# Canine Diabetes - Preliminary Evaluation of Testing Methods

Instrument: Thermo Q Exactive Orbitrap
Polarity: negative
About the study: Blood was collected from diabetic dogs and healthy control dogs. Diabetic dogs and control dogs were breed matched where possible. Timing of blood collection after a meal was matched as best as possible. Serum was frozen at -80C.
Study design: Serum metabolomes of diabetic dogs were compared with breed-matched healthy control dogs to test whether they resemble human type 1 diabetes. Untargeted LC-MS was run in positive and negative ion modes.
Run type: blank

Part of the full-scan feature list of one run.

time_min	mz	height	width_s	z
4.11	374.9122	2.5e4	1	-
4.11	299.9174	1.9e4	2	-
4.14	91.0261	2.6e4	37	-
4.14	99.0084	2.4e4	4	-
4.15	88.8994	2.9e4	5	-
4.15	89.0750	3.0e4	2	-
4.15	157.9786	2.3e4	2	-
4.19	100.9879	9.1e4	22	-
4.19	115.0148	2.7e4	9	-
4.21	90.9802	2.7e4	25	-
4.22	117.0194	2.0e4	2	-
4.23	374.9126	2.2e4	1	-
4.25	89.0752	2.7e4	2	-
4.25	230.9073	1.9e4	1	-
4.25	231.9781	3.0e4	7	-
4.28	132.0302	2.4e4	4	-
4.28	156.9625	2.5e4	4	-
4.29	178.9491	2.3e4	3	-
4.31	323.9007	2.3e4	1	-
4.31	117.0193	1.9e4	1	-
4.32	374.9126	2.1e4	5	-
4.32	148.0250	2.0e4	2	-
4.34	118.9922	2.1e4	17	-
4.35	93.0075	8.6e4	67	-
4.35	205.8395	2.4e4	2	-
4.36	154.9741	2.1e4	4	-
4.37	450.8411	1.9e4	1	-
4.37	256.9551	2.1e4	6	-
4.39	89.0745	2.6e4	2	-
4.39	318.8703	2.0e4	3	-
4.39	144.9917	1.9e4	2	-
4.39	268.9525	3.6e4	30	-
4.39	230.9757	2.4e4	1	-
4.39	206.9725	2.2e4	2	-
4.39	170.9415	2.1e4	1	-
4.40	188.9330	2.3e4	3	-
4.40	88.8996	2.9e4	2	-
4.40	231.9315	2.6e4	1	-
4.41	89.0761	2.4e4	1	-
4.41	156.9626	2.3e4	5	-
